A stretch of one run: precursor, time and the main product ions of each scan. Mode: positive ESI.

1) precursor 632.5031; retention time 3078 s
264.2577 (14), 265.2249 (33), 266.2941 (12), 275.2685 (6), 291.2493 (10), 293.2807 (26), 321.3083 (9), 341.2654 (10), 342.2843 (6), 347.3037 (17), 349.3181 (12), 391.3154 (8), 447.1728 (34), 503.2708 (100), 557.5468 (8), 558.7669 (15), 559.5270 (29), 577.3302 (25), 597.3795 (11), 613.7199 (24), 614.6759 (56), 615.4861 (52)

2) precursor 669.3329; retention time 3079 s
277.3165 (9), 283.2526 (41), 284.2583 (8), 295.2797 (100), 311.3196 (43), 312.3782 (12), 339.9152 (30), 473.3742 (8), 529.4438 (7), 544.6203 (9), 545.5986 (12), 557.4880 (7), 595.5576 (8), 612.6407 (14), 613.5203 (75), 650.8250 (28), 651.6582 (69), 652.3474 (84)

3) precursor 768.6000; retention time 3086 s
184.0294 (17), 627.5648 (100), 709.5709 (17), 725.5497 (11)

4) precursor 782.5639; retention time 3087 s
184.0391 (26), 599.5523 (18), 627.5610 (5), 641.6315 (19), 723.5482 (100)

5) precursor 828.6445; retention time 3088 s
184.0127 (100), 629.6172 (13), 643.5642 (4), 768.7211 (4), 769.5858 (11), 785.6536 (5)

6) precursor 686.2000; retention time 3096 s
149.0447 (41), 167.0551 (11), 221.0846 (45), 223.0792 (13), 225.0425 (28), 239.0951 (25), 281.0496 (11), 285.0094 (26), 287.0071 (17), 341.0171 (46), 342.0166 (26), 343.0155 (39), 355.0699 (37), 356.0714 (21), 357.0665 (49), 359.0281 (92), 360.0286 (58), 361.0261 (100), 402.9820 (11), 429.0861 (20), 430.0855 (12), 431.0851 (31)

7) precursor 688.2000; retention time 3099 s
149.0448 (45), 151.0417 (16), 221.0843 (28), 223.0803 (21), 225.0431 (26), 227.0389 (20), 239.0949 (18), 285.0093 (20), 287.0061 (28), 301.0587 (15), 342.0173 (23), 343.0155 (43), 344.0154 (21), 345.0156 (23), 355.0687 (15), 357.0671 (43), 358.0684 (19), 359.0298 (37), 360.0291 (42), 361.0255 (100), 362.0253 (45), 363.0222 (48)

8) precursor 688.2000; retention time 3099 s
341.0576 (4), 342.0215 (6), 343.0108 (15), 344.0835 (6), 344.9992 (9), 355.1891 (5), 356.0800 (7), 357.0625 (20), 358.0699 (9), 359.0507 (10), 429.0981 (15), 430.0880 (26), 431.0941 (100), 432.1212 (58), 433.1042 (93), 671.4751 (4)

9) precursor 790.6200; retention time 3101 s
184.0141 (100), 184.9998 (23), 186.0251 (6), 605.5944 (48), 649.5528 (18), 731.5605 (5), 747.5337 (5), 790.6211 (5)

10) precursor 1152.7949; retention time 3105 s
648.7146 (13), 666.6676 (100), 828.8522 (16), 990.7139 (20)

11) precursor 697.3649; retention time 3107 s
305.2719 (14), 323.2738 (100), 339.9612 (23), 641.4707 (6), 679.6590 (7), 680.3359 (60)

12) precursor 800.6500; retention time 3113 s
184.0111 (100), 185.0026 (12), 659.6149 (11), 741.5538 (5), 757.5831 (16)

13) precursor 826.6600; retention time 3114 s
184.0371 (100), 185.0202 (20), 627.5875 (17), 766.6104 (9), 767.5483 (19)

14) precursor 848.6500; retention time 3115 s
184.0165 (100), 549.5161 (6), 551.4482 (4), 575.5979 (4), 577.5398 (10), 580.3808 (5), 663.6652 (11), 707.6232 (81), 788.6010 (55), 789.6080 (24)

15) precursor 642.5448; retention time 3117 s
240.2268 (30), 267.2793 (5), 268.2074 (7), 283.2230 (7), 284.2121 (5), 293.2243 (5), 311.2296 (5), 340.0038 (4), 341.3566 (5), 355.3489 (6), 369.3555 (9), 385.2648 (100), 397.3182 (14), 495.4707 (14), 509.4592 (7), 533.5538 (5), 586.4349 (19), 607.6098 (6), 623.9822 (10), 624.6555 (25), 625.5027 (93), 630.3832 (5)

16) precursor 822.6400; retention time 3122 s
184.0211 (92), 184.8734 (5), 551.5932 (5), 554.3909 (6), 681.6277 (100), 762.6199 (14), 763.6044 (25)

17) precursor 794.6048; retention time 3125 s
184.0439 (25), 653.6315 (23), 735.6007 (100)

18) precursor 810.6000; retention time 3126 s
184.0349 (42), 625.5941 (5), 627.5861 (15), 655.6279 (5), 669.6694 (11), 750.6059 (15), 751.5732 (100)

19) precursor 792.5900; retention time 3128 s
183.9874 (65), 184.9877 (4), 387.2550 (14), 406.2886 (36), 607.5817 (19), 651.5483 (100), 652.2187 (5), 733.5283 (11), 774.5375 (9)

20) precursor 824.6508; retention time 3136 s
184.0777 (100), 683.6786 (16), 764.6776 (5), 765.6179 (12)

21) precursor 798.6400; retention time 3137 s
184.0182 (100), 657.6281 (42), 738.6014 (13), 739.5695 (15)

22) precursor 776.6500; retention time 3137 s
184.0177 (100), 184.9973 (22), 186.0137 (8), 385.2620 (8), 392.2798 (23), 733.5644 (12), 758.6208 (6)

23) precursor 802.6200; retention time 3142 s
184.0322 (100), 185.0350 (9), 414.2682 (5), 661.6716 (10), 679.7449 (7), 759.5810 (79), 760.5837 (12)

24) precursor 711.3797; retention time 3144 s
319.3690 (22), 337.3429 (100), 340.0234 (25), 565.6974 (5), 655.6443 (6), 693.7495 (12), 694.4080 (60)

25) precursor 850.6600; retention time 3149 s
184.0245 (100), 185.0321 (9), 709.6845 (11)

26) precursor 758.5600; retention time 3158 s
184.0018 (100), 368.3987 (5), 390.2594 (11), 391.2517 (19), 392.2554 (10), 419.3364 (7), 420.3081 (6), 596.6097 (18), 617.6158 (9), 740.6335 (7)

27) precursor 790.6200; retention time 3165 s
184.0107 (36), 185.0079 (11), 605.6085 (100), 649.5426 (18), 731.6138 (5), 747.6556 (7)

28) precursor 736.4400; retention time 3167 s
146.9818 (15), 184.0732 (100), 185.0766 (26), 186.0778 (8), 294.3157 (32)

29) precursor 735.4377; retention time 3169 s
184.0479 (77), 185.0385 (7), 322.0081 (20), 361.3668 (31), 379.3890 (100), 611.6084 (5), 718.3657 (37)

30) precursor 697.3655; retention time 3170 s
305.2535 (15), 311.2740 (12), 323.2929 (100), 339.9910 (23), 573.6032 (4), 641.4966 (44), 680.2451 (74)

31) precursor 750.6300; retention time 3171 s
184.0733 (100), 185.0770 (25), 186.0777 (10)

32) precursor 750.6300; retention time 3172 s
184.0310 (100), 185.0292 (27), 186.0439 (10), 364.2379 (13), 387.2841 (6), 390.2628 (8), 392.3017 (5), 732.5668 (6)

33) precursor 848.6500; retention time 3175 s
184.0355 (100), 552.4220 (5), 577.6150 (5), 663.6882 (4), 707.6611 (27), 788.6480 (12), 789.6052 (11)

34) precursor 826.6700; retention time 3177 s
184.0295 (100), 184.9656 (9), 627.5829 (25), 646.6677 (6), 685.6357 (20), 766.6176 (8), 767.5949 (14), 783.6011 (22), 784.5793 (6), 808.6930 (32)

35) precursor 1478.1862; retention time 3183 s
703.5966 (7), 704.7159 (22), 706.6754 (20), 718.6735 (83), 720.7542 (12), 731.6556 (7), 732.5936 (25), 734.6690 (7), 744.7423 (17), 746.6640 (70), 748.7523 (15), 758.6382 (7), 760.7362 (100), 761.6833 (10), 772.7839 (16), 774.7424 (73), 775.6725 (37), 786.5779 (9), 943.8398 (11), 957.8308 (12), 958.9001 (18), 1419.1617 (7)

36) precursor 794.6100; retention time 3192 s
184.0160 (100), 184.9680 (4), 378.2630 (7), 389.3147 (5), 406.3124 (16), 417.3902 (5), 523.4990 (4), 526.3582 (4), 653.5849 (74), 734.9133 (5), 735.5968 (88), 776.5832 (5)

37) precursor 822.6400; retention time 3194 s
184.0134 (89), 184.9758 (4), 551.5300 (5), 681.6342 (100), 762.6479 (7), 763.6270 (55)

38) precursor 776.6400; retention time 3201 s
184.0585 (100), 185.0535 (26), 186.0470 (9), 385.2845 (6), 392.3318 (14), 652.6747 (41)

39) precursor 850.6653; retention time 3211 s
184.0310 (100), 709.7601 (16), 790.6671 (4), 792.5937 (13)

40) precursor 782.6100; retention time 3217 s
146.9818 (16), 184.0732 (100), 252.2684 (15), 264.2685 (82), 282.2789 (7), 337.2737 (6), 361.2732 (4), 362.2770 (7), 363.2799 (4), 393.3357 (9), 421.3267 (4), 577.5187 (7), 599.5007 (11), 602.5864 (9), 604.6019 (4)

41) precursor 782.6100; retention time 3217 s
184.0188 (12), 264.2260 (4), 361.2437 (8), 362.2515 (11), 363.2592 (6), 390.2746 (17), 393.3074 (9), 420.3116 (35), 421.3218 (54), 422.3319 (26), 446.3462 (11), 590.6029 (6), 599.5493 (10), 602.6163 (100), 604.6195 (11), 620.6255 (44), 641.6005 (24), 723.5259 (53), 763.6241 (6), 764.6168 (17)

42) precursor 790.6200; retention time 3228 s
184.0361 (100), 185.0327 (22), 186.0175 (6), 605.6190 (41), 649.5718 (20), 731.5750 (11), 747.5638 (8)

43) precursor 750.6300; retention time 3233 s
184.0731 (100), 185.0768 (23), 186.0777 (11)

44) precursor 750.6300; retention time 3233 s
184.0155 (100), 184.9967 (31), 185.9956 (12), 361.3077 (5), 364.2447 (26), 387.2871 (14), 390.2629 (16), 392.3009 (9), 609.6094 (5), 626.6906 (6), 732.5582 (8)

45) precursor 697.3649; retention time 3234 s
305.2877 (14), 311.2592 (20), 312.2502 (7), 323.3077 (100), 340.0048 (22), 529.4268 (5), 573.6267 (5), 599.5706 (5), 641.5333 (28), 678.8431 (9), 679.7800 (36), 680.4050 (60)

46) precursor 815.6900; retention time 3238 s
184.0581 (100), 185.0478 (21), 186.1087 (6), 796.7981 (4), 797.8041 (18)

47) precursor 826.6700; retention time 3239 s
184.0172 (100), 184.9910 (8), 627.5585 (13), 685.6270 (7), 767.5267 (7)

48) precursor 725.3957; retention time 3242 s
333.3558 (24), 340.0134 (21), 351.3527 (100), 361.2849 (11), 362.2829 (9), 364.2863 (43), 365.2762 (26), 600.5853 (5), 666.5382 (11), 681.5826 (8), 682.6401 (6), 706.7137 (5), 707.7280 (20), 708.4429 (44)

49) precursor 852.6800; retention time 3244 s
184.0049 (100), 184.9742 (14), 579.6403 (5), 711.6709 (6), 770.7007 (16), 792.5986 (12), 793.6498 (14), 834.6049 (5), 835.5877 (11)

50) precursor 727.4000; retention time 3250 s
333.3051 (23), 334.3839 (16), 335.3384 (17), 340.0395 (14), 341.0467 (16), 341.9899 (20), 351.3519 (100), 352.3434 (57), 353.3471 (54), 364.3325 (12), 365.3004 (9), 668.5840 (13), 709.6865 (23), 710.4076 (98)

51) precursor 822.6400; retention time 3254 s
184.0209 (95), 184.9153 (6), 523.5121 (4), 549.5563 (11), 551.5558 (13), 639.4735 (5), 681.6236 (89), 682.6869 (4), 762.7974 (5), 763.6309 (100), 764.7043 (6), 779.6083 (60), 780.6149 (6)

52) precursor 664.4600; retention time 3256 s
184.0733 (7), 439.2035 (13), 440.2068 (21), 495.2655 (41), 496.2691 (100), 551.3282 (12), 552.3315 (48), 608.3947 (14)

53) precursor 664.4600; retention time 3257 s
551.3481 (4), 552.3347 (16), 607.4657 (13), 608.3933 (100), 609.0139 (6), 646.6388 (5)

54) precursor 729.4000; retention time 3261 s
334.3753 (14), 335.3217 (19), 337.3506 (12), 339.3562 (21), 340.2875 (27), 341.9724 (14), 351.3757 (32), 352.3536 (56), 353.3464 (100), 355.3752 (12), 390.3027 (73), 391.3365 (78), 392.3804 (41), 393.3137 (36), 588.6823 (10), 669.5963 (21), 670.5790 (33), 685.6795 (14), 686.6354 (14), 710.7471 (11), 711.7991 (53), 712.5644 (89)

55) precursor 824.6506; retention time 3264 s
184.0040 (100), 184.8968 (4), 551.5641 (5), 683.6271 (19), 764.6303 (12), 765.5986 (9), 780.6211 (7), 824.6481 (9)

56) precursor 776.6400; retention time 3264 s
184.0406 (100), 185.0255 (23), 186.0278 (7), 385.2787 (6), 392.3086 (16), 635.6510 (7), 652.6639 (14), 733.5646 (4)

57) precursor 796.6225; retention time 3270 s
183.9992 (78), 184.9844 (5), 613.5897 (4), 655.5839 (46), 736.6252 (14), 737.5857 (100), 753.5579 (15)

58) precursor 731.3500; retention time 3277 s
183.9918 (10), 339.2643 (23), 340.2593 (20), 364.2576 (12), 365.2627 (8), 392.2825 (100), 393.2786 (89), 712.6136 (6), 713.5941 (29)

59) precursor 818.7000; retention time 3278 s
184.0107 (100), 184.9891 (26), 186.0128 (11), 759.5874 (8), 799.7064 (7), 800.7332 (6)

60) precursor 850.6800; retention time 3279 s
114.9794 (4), 184.0733 (100), 235.8634 (4), 286.2856 (5), 418.4681 (5), 423.3831 (11), 599.5467 (4), 709.6190 (8), 766.1935 (5), 850.6720 (18)

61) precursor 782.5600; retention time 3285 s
146.9818 (26), 184.0733 (100), 264.2684 (6), 363.2894 (7), 391.3206 (12), 577.5191 (9), 599.5010 (14)

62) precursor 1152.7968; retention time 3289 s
648.6923 (23), 666.7480 (5), 972.8370 (12), 1134.8519 (100)

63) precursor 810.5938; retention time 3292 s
184.0296 (23), 625.5750 (4), 627.6027 (13), 629.6467 (4), 630.7729 (6), 669.6037 (11), 750.6511 (52), 751.6271 (100), 792.7307 (7)

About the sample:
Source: Homo sapiens
Instrument: LTQ Orbitrap Velos
Preparation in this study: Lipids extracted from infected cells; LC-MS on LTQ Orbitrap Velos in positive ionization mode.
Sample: strain: 2B4; material: cells; treatment: icSARS-CoV delta ORF6 mutant infection; time: 48 h post-infection; dose: MOI 5; method: lipidomics, positive ionization, LTQ Orbitrap Velos
Study: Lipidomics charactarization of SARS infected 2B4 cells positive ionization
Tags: proteomics
